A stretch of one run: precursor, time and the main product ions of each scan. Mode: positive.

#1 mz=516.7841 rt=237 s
(89.060,1050)
(133.085,1578)
(134.089,182)
(144.076,757)
(166.089,431)
(177.111,1017)
(188.102,118)
(221.137,333)
(331.171,127)
(479.249,124)
(513.776,343)
(514.277,165)
(516.784,10000)

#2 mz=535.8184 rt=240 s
(89.060,7910)
(102.067,982)
(124.080,774)
(131.069,572)
(133.085,10000)
(134.088,695)
(144.077,2854)
(155.099,640)
(166.089,1475)
(177.111,5547)
(178.116,493)
(188.103,904)
(221.137,1671)
(265.164,503)

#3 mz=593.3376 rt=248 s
(89.059,384)
(133.085,471)
(166.087,387)
(343.166,2637)
(344.173,5137)
(345.180,5708)
(346.183,1038)
(468.249,744)
(469.256,849)
(470.265,10000)
(471.268,2539)
(472.269,341)
(593.333,1718)

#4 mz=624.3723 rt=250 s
(133.085,406)
(477.988,459)
(540.005,1118)
(558.016,344)
(622.028,10000)

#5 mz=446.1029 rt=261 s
(144.045,821)
(226.061,356)
(267.043,511)
(339.098,458)
(352.105,674)
(369.109,10000)
(370.113,2947)
(371.115,414)
(428.092,4075)
(429.094,1123)
(430.093,351)

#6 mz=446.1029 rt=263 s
(144.046,742)
(226.061,361)
(267.043,555)
(339.097,492)
(352.107,824)
(369.109,10000)
(370.113,2957)
(371.069,313)
(371.117,427)
(428.092,4822)
(429.094,1357)

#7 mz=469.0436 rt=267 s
(226.061,319)
(339.098,314)
(352.106,712)
(369.109,10000)
(370.113,2983)
(371.116,421)
(449.035,1897)
(450.039,408)
(451.033,1727)
(452.035,455)

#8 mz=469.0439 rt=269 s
(339.098,300)
(352.106,565)
(369.108,10000)
(370.113,2888)
(371.115,415)
(449.034,1809)
(450.037,411)
(451.033,1543)
(452.037,428)

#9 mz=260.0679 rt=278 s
(109.044,10000)
(110.047,525)
(205.028,810)
(223.037,1359)
(226.011,353)
(230.025,1272)
(241.052,660)
(244.021,498)
(248.034,2275)
(249.034,609)

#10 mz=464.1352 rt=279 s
(109.044,1492)
(190.058,1141)
(230.053,1543)
(258.047,10000)
(259.050,804)
(273.059,2156)
(301.054,1376)
(342.080,1959)
(356.071,428)
(374.081,378)
(383.111,4866)
(384.114,620)
(392.092,449)
(410.103,725)

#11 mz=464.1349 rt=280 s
(109.044,1500)
(190.057,1071)
(230.053,1421)
(258.047,10000)
(259.050,820)
(273.058,2061)
(276.057,369)
(301.053,1196)
(342.079,1884)
(356.071,387)
(383.111,4270)
(384.114,664)
(392.091,466)
(410.102,698)

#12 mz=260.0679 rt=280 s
(83.030,638)
(109.044,10000)
(110.048,496)
(120.009,312)
(138.022,461)
(183.007,380)
(189.993,353)
(205.028,894)
(223.040,980)
(230.022,1516)
(241.050,1215)
(244.023,501)
(248.033,2101)

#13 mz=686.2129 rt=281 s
(109.044,10000)
(121.064,3418)
(165.089,1927)
(356.072,2744)
(361.129,8564)
(374.081,1980)
(392.094,3469)
(410.102,4873)
(422.117,3530)
(445.160,5312)
(464.136,7222)
(467.142,1824)
(483.107,2184)
(501.120,3752)

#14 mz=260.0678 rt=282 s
(97.992,526)
(109.044,10000)
(110.046,609)
(138.025,429)
(183.005,493)
(189.992,488)
(205.030,1292)
(208.002,551)
(223.038,1438)
(226.011,468)
(230.021,975)
(241.049,819)
(248.033,2452)
(249.035,663)

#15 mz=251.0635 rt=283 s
(109.044,10000)
(110.048,544)
(120.011,503)
(124.992,416)
(138.022,562)
(205.027,521)
(208.003,475)
(223.038,1298)
(230.022,671)
(241.050,845)
(248.033,2179)

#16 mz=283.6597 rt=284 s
(109.044,10000)
(110.048,572)
(117.070,554)
(140.052,2576)
(183.057,701)
(205.027,563)
(208.001,825)
(223.038,1163)
(230.021,537)
(241.050,864)
(244.020,513)
(248.034,3628)
(250.159,1537)
(266.044,3879)

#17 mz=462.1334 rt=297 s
(146.059,2566)
(258.045,3779)
(260.058,10000)
(261.061,2115)
(267.045,1642)
(299.071,8032)
(353.115,9160)
(354.121,4150)
(379.100,1615)
(387.103,9644)
(388.106,2695)
(412.098,4417)
(444.122,3918)
(445.124,1606)

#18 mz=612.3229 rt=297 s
(89.061,501)
(129.101,837)
(133.085,617)
(201.122,544)
(221.087,605)
(317.151,3042)
(331.166,3245)
(484.246,10000)
(485.246,2395)
(486.246,678)
(557.320,513)
(609.325,1698)
(610.322,580)

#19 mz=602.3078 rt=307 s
(86.095,434)
(133.088,1038)
(144.073,445)
(155.069,434)
(155.099,479)
(177.112,907)
(197.152,2111)
(221.135,685)
(432.175,810)
(432.226,4272)
(433.231,1050)
(599.233,553)
(602.313,10000)

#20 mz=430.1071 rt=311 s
(146.059,518)
(210.066,675)
(267.043,378)
(339.099,334)
(353.114,10000)
(354.117,3245)
(355.122,393)
(373.086,413)
(412.096,2979)
(413.099,877)

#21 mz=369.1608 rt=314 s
(98.006,3979)
(117.069,1196)
(156.047,10000)
(160.050,971)
(185.135,640)
(187.090,962)
(213.069,2607)
(213.163,1470)
(214.069,702)
(214.096,679)
(250.158,2317)
(268.168,746)
(284.143,1015)
(355.261,3623)

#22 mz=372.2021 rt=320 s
(98.005,10000)
(99.008,1081)
(100.001,1545)
(117.069,1113)
(138.036,2571)
(155.026,6567)
(156.031,1239)
(169.079,1181)
(187.089,1378)
(213.067,1448)
(250.158,2512)
(251.162,1917)
(268.169,792)
(372.202,1257)

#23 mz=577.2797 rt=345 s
(142.938,1982)
(296.144,330)
(308.143,1084)
(311.125,10000)
(312.127,1583)
(313.125,637)
(329.138,366)
(438.207,467)

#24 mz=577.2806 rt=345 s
(142.938,2788)
(308.143,828)
(311.125,10000)
(312.128,1631)
(313.124,662)
(438.200,321)

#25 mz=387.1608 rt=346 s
(136.921,10000)
(138.916,682)
(147.115,542)
(154.931,5981)
(172.942,2830)
(190.952,1647)
(261.173,495)
(305.108,2019)
(323.120,1863)
(325.251,729)
(326.866,450)
(341.130,2241)
(343.128,450)
(359.141,637)

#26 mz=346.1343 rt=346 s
(136.921,10000)
(138.920,431)
(154.931,5801)
(156.929,396)
(172.941,3772)
(190.953,1943)
(225.150,417)
(243.161,577)
(261.172,428)
(305.111,641)
(323.119,411)
(341.130,859)

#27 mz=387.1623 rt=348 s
(136.921,10000)
(138.918,666)
(154.931,6455)
(172.941,3618)
(190.953,1803)
(192.877,506)
(225.151,495)
(243.162,626)
(272.836,424)
(305.108,2573)
(323.119,2527)
(341.128,3052)
(342.134,506)
(359.142,1076)

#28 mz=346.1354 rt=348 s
(136.921,10000)
(154.931,6538)
(156.930,533)
(172.942,3467)
(190.954,1964)
(225.150,426)
(261.175,341)
(305.107,457)
(341.127,1359)

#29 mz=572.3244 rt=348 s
(89.059,540)
(120.956,5806)
(122.957,521)
(133.084,518)
(142.938,2468)
(173.095,589)
(177.111,569)
(259.208,1390)
(289.142,8560)
(290.147,1487)
(308.147,521)
(311.125,10000)
(522.304,1081)
(569.314,653)

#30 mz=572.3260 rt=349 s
(120.956,7002)
(122.951,515)
(133.086,706)
(142.937,3958)
(289.144,9688)
(290.145,1198)
(308.144,942)
(311.126,10000)
(329.138,673)
(422.142,538)
(436.191,580)
(438.206,724)
(522.307,2135)
(522.807,631)

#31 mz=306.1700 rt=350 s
(136.921,10000)
(154.931,5166)
(156.931,464)
(172.943,3152)
(190.952,817)

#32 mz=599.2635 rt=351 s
(142.938,1824)
(311.125,10000)
(312.130,1680)
(313.125,1400)
(329.138,369)
(599.260,527)

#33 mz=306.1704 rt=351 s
(136.922,10000)
(138.920,475)
(154.931,4800)
(172.941,2168)
(190.951,583)

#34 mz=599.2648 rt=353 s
(142.938,2021)
(144.934,301)
(311.125,10000)
(312.127,1781)
(313.124,1460)
(329.136,410)
(599.257,592)

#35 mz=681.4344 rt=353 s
(293.219,1038)
(357.277,323)
(358.282,399)
(415.281,10000)
(416.285,2920)
(417.287,393)
(433.292,1375)
(434.297,361)

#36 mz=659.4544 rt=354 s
(161.132,323)
(175.147,338)
(195.137,410)
(215.178,576)
(221.152,389)
(243.209,339)
(247.168,444)
(254.211,1090)
(275.199,335)
(321.257,423)
(339.267,822)
(357.277,10000)
(358.281,2800)
(359.285,337)

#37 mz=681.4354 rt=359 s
(293.219,776)
(415.281,10000)
(416.285,2805)
(417.286,426)
(433.291,1047)

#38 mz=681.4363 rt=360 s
(293.218,459)
(358.282,317)
(415.281,10000)
(416.284,2708)
(417.285,361)
(433.290,1199)
(434.293,307)

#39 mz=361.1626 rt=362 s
(91.054,339)
(98.006,4565)
(117.070,567)
(120.080,448)
(140.052,10000)
(141.055,960)
(142.049,399)
(171.094,1422)
(197.073,3220)
(198.076,355)
(250.158,1766)
(251.161,382)
(268.147,688)

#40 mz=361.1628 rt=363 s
(70.995,375)
(98.006,4543)
(117.069,567)
(120.080,415)
(138.036,393)
(140.052,10000)
(141.055,951)
(171.094,1536)
(197.073,3201)
(198.077,308)
(250.158,1888)
(251.162,346)
(268.147,709)

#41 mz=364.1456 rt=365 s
(70.995,500)
(91.053,421)
(98.005,4260)
(100.002,486)
(117.069,702)
(140.052,10000)
(141.055,1813)
(142.048,850)
(171.094,926)
(197.073,2769)
(198.076,685)
(250.157,1763)
(251.162,670)
(268.154,382)

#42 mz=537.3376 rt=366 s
(250.102,2010)
(276.079,576)
(276.117,1780)
(292.149,2583)
(318.128,804)
(318.163,606)
(362.154,640)
(380.165,2949)
(381.166,400)
(422.211,7568)
(423.215,963)
(448.191,4175)
(449.194,682)
(537.339,10000)

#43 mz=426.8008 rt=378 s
(90.055,3789)
(241.147,1512)
(259.156,1240)
(266.179,6069)
(284.188,7339)
(285.191,1265)
(302.199,7847)
(310.168,7837)
(311.171,1870)
(320.211,1423)
(328.177,10000)
(329.182,1462)
(346.187,2415)
(399.213,1209)

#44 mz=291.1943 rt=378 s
(95.087,1466)
(112.035,1886)
(146.010,1429)
(223.135,2212)
(225.155,1072)
(235.057,1208)
(241.146,2329)
(259.157,2761)
(261.169,1047)
(266.179,8208)
(267.180,1830)
(282.174,992)
(284.187,10000)
(285.194,1652)

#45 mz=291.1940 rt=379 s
(90.055,1532)
(98.962,984)
(112.036,1061)
(128.002,1138)
(223.132,1968)
(241.146,3809)
(243.163,1208)
(254.213,1547)
(259.156,2720)
(266.176,6357)
(267.184,1188)
(282.175,948)
(284.187,10000)
(285.191,2115)

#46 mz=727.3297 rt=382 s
(133.085,193)
(233.186,97)
(277.214,99)
(294.205,236)
(313.273,890)
(314.277,264)
(454.291,312)
(457.039,433)
(458.042,112)
(459.032,393)
(625.388,194)
(626.392,191)
(627.397,228)
(727.329,10000)

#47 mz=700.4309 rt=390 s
(89.060,731)
(117.092,769)
(134.089,731)
(177.109,1446)
(233.192,618)
(277.214,716)
(625.391,1228)
(697.408,3917)
(697.911,844)
(698.413,5770)
(698.917,2697)
(700.434,10000)

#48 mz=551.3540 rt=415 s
(549.339,2971)
(551.353,10000)

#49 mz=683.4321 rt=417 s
(681.417,1313)
(683.432,10000)

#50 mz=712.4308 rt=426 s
(711.293,54)
(711.427,10000)
(712.431,3630)

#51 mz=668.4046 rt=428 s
(345.237,463)
(668.406,10000)

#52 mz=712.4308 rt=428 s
(711.428,10000)
(712.431,3562)

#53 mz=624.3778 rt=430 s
(477.988,415)
(540.004,1053)
(558.015,373)
(622.027,10000)
(624.378,2332)

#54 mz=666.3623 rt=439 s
(73.030,85)
(87.046,150)
(89.062,181)
(133.083,256)
(233.190,94)
(277.213,287)
(321.242,86)
(339.288,190)
(343.219,114)
(607.386,152)
(608.385,118)
(663.418,186)
(664.466,93)
(666.364,10000)

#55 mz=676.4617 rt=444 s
(89.062,424)
(101.059,10000)
(102.064,650)
(121.064,859)
(133.086,1410)
(145.087,454)
(149.094,529)
(165.088,967)
(177.112,518)
(193.084,661)
(233.189,2520)
(277.213,2847)
(322.244,466)
(676.461,3730)

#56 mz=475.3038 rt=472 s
(147.119,287)
(165.091,702)
(251.047,1237)
(252.050,309)
(307.108,1328)
(308.110,237)
(363.174,1300)
(472.281,320)
(473.294,231)
(475.304,10000)

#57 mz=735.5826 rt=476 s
(379.286,10000)
(380.289,2712)
(381.293,320)

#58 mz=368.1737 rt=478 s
(221.099,587)
(236.121,802)
(239.095,634)
(251.116,508)
(252.115,1366)
(253.073,602)
(253.121,611)
(267.088,806)
(285.097,2112)
(293.158,765)
(309.131,1263)
(323.155,676)
(338.213,728)
(368.171,10000)

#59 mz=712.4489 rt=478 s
(89.061,604)
(102.069,225)
(117.090,322)
(124.080,317)
(133.086,580)
(166.093,289)
(177.113,278)
(325.220,379)
(353.273,328)
(379.286,1389)
(668.423,313)
(668.916,220)
(709.458,752)
(712.448,10000)

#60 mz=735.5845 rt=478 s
(89.059,319)
(162.023,502)
(165.093,1580)
(177.116,365)
(179.050,1736)
(233.061,678)
(308.095,3232)
(309.098,488)
(379.287,10000)
(380.290,2323)
(381.298,552)

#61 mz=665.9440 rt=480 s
(87.046,2957)
(89.062,5264)
(133.087,10000)
(134.091,2146)
(177.114,7573)
(233.191,2854)
(261.133,2712)
(277.219,4556)
(287.152,2915)
(325.218,3684)
(647.455,2064)
(662.382,2064)
(663.374,5083)
(663.421,2389)

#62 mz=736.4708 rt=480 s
(133.088,608)
(162.023,1674)
(165.093,5723)
(166.097,845)
(179.050,7109)
(233.061,2068)
(245.063,554)
(308.096,10000)
(309.099,1263)
(310.095,617)
(379.288,2659)
(380.290,472)
(734.460,2520)
(734.967,2384)

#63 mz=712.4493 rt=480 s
(89.062,2135)
(117.091,568)
(133.088,1367)
(166.093,595)
(175.133,649)
(177.116,527)
(186.129,513)
(379.290,540)
(668.424,677)
(668.924,917)
(669.430,786)
(709.455,509)
(710.458,604)
(712.448,10000)

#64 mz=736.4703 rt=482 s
(89.062,1064)
(117.093,706)
(133.088,1522)
(162.023,991)
(165.093,5181)
(179.051,5288)
(180.054,591)
(233.060,1504)
(308.096,10000)
(309.100,1407)
(379.286,1261)
(733.450,830)
(734.465,5200)
(734.965,3215)

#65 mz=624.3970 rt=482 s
(477.997,415)
(540.015,1157)
(558.027,330)
(622.039,10000)
(624.394,702)

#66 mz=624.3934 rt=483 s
(475.999,348)
(477.994,573)
(540.013,1281)
(558.021,407)
(622.036,10000)
(624.393,646)

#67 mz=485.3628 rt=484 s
(483.381,475)
(485.362,10000)

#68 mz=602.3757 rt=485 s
(233.188,299)
(325.213,309)
(485.366,315)
(602.375,10000)

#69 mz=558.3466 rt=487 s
(133.087,685)
(555.842,487)
(558.344,10000)

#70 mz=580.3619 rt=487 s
(133.085,468)
(339.294,451)
(580.358,10000)

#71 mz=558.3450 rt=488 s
(133.083,508)
(558.346,10000)

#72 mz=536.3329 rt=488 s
(497.277,1019)
(533.358,2003)
(534.345,924)
(536.332,10000)

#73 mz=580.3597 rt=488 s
(89.060,672)
(133.084,745)
(580.357,10000)

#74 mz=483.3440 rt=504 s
(227.104,10000)
(228.107,1682)
(228.232,635)
(255.230,768)
(256.266,606)
(257.264,379)
(283.263,662)
(481.363,1315)
(483.344,8022)

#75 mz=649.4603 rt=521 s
(89.059,343)
(147.081,208)
(165.089,281)
(184.889,239)
(265.267,208)
(371.124,2034)
(372.127,208)
(546.843,221)
(635.367,296)
(646.394,884)
(646.896,887)
(647.397,257)
(649.464,10000)

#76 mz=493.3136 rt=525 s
(184.887,286)
(208.041,474)
(472.323,1378)
(473.332,658)
(474.327,260)
(491.301,280)
(493.313,10000)

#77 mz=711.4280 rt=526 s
(87.044,237)
(89.059,472)
(117.094,475)
(133.085,592)
(144.075,344)
(188.103,349)
(233.186,699)
(278.217,259)
(355.213,376)
(428.086,307)
(708.468,280)
(708.952,326)
(709.482,430)
(711.429,10000)

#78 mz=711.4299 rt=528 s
(73.030,371)
(89.060,481)
(117.089,1036)
(121.064,376)
(133.086,1163)
(144.075,411)
(177.111,861)
(233.189,935)
(277.217,813)
(367.315,411)
(560.852,450)
(708.470,721)
(709.491,380)
(711.428,10000)

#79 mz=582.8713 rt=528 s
(299.140,490)
(480.796,352)
(580.363,476)
(580.858,412)
(581.366,10000)
(582.873,2773)

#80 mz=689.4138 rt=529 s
(89.060,807)
(117.088,418)
(133.083,371)
(146.095,333)
(166.088,461)
(177.112,692)
(233.192,1221)
(311.176,341)
(407.197,363)
(451.237,346)
(687.422,414)
(689.416,10000)

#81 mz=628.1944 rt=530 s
(223.064,2164)
(224.064,837)
(225.044,1006)
(281.051,1235)
(285.011,1650)
(299.064,1266)
(341.017,805)
(355.069,4749)
(356.073,1288)
(357.066,853)
(359.028,739)
(429.086,702)
(625.390,10000)
(626.397,3840)

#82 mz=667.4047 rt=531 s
(121.066,428)
(141.017,211)
(165.093,294)
(177.121,338)
(233.190,548)
(277.215,203)
(311.187,260)
(333.199,299)
(407.205,206)
(524.505,629)
(525.509,482)
(630.358,211)
(665.470,218)
(667.402,10000)

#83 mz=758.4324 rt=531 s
(89.060,357)
(102.068,461)
(124.080,440)
(133.084,899)
(166.088,414)
(233.186,490)
(713.447,544)
(714.413,383)
(726.431,792)
(726.925,427)
(755.276,409)
(755.553,568)
(755.967,404)
(758.434,10000)

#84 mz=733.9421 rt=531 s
(133.084,1209)
(233.189,2490)
(277.216,1746)
(369.109,2487)
(370.117,2527)
(414.300,4375)
(449.033,10000)
(450.038,2354)
(451.032,9009)
(452.037,2341)
(669.415,1181)
(704.430,1085)
(713.438,1470)
(733.945,1225)

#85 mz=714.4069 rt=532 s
(233.189,458)
(277.214,299)
(414.300,252)
(451.228,235)
(537.337,194)
(581.369,157)
(625.386,228)
(669.416,417)
(670.421,154)
(682.427,220)
(711.429,178)
(711.932,273)
(712.423,173)
(714.406,10000)

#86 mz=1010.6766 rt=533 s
(133.084,64)
(254.211,332)
(255.214,174)
(298.239,70)
(321.241,61)
(342.264,96)
(381.275,63)
(807.515,91)
(989.695,90)
(990.696,221)
(991.715,71)
(1006.662,137)
(1007.683,80)
(1010.676,10000)

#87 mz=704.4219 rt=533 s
(87.044,736)
(117.090,877)
(133.083,649)
(157.123,585)
(166.090,569)
(175.131,660)
(188.102,482)
(233.188,1370)
(277.215,433)
(669.412,671)
(701.371,688)
(702.427,476)
(704.421,10000)

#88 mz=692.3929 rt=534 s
(121.063,204)
(133.085,344)
(233.189,517)
(277.215,454)
(355.262,401)
(581.362,249)
(625.396,247)
(660.403,210)
(660.899,239)
(669.421,454)
(670.418,317)
(689.417,195)
(689.915,204)
(692.393,10000)

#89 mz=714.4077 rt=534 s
(107.087,309)
(117.088,488)
(149.094,294)
(165.089,268)
(166.089,340)
(175.094,279)
(233.189,475)
(414.309,290)
(669.412,523)
(682.428,508)
(682.919,277)
(711.917,244)
(712.427,368)
(714.407,10000)

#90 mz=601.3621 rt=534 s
(121.064,132)
(165.090,167)
(184.887,85)
(233.186,166)
(234.191,177)
(277.215,391)
(289.176,115)
(311.181,179)
(363.178,84)
(451.233,76)
(545.307,124)
(598.433,82)
(598.555,84)
(601.363,10000)

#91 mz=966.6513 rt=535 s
(254.212,338)
(255.216,201)
(298.237,98)
(299.243,74)
(945.671,140)
(946.670,125)
(962.616,63)
(966.648,10000)

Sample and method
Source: Homo sapiens
Acquired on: maXis
Preparation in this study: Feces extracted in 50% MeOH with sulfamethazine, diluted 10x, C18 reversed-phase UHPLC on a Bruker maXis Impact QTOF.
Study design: Fecal samples from people with HIV who use opioids and methamphetamine were profiled by untargeted metabolomics. Each sample was run with and without a buffer, alongside blanks and standard mixes. The design mainly compares the two preparations.
Extract: 50% methanol
Material: feces
Method: C18 RP-UHPLC, Bruker maXis Impact
Treatment: with buffer
Clinical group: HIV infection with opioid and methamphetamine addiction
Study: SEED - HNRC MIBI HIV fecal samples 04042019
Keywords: CMI, SEED, HIV, fecal, Human
Repository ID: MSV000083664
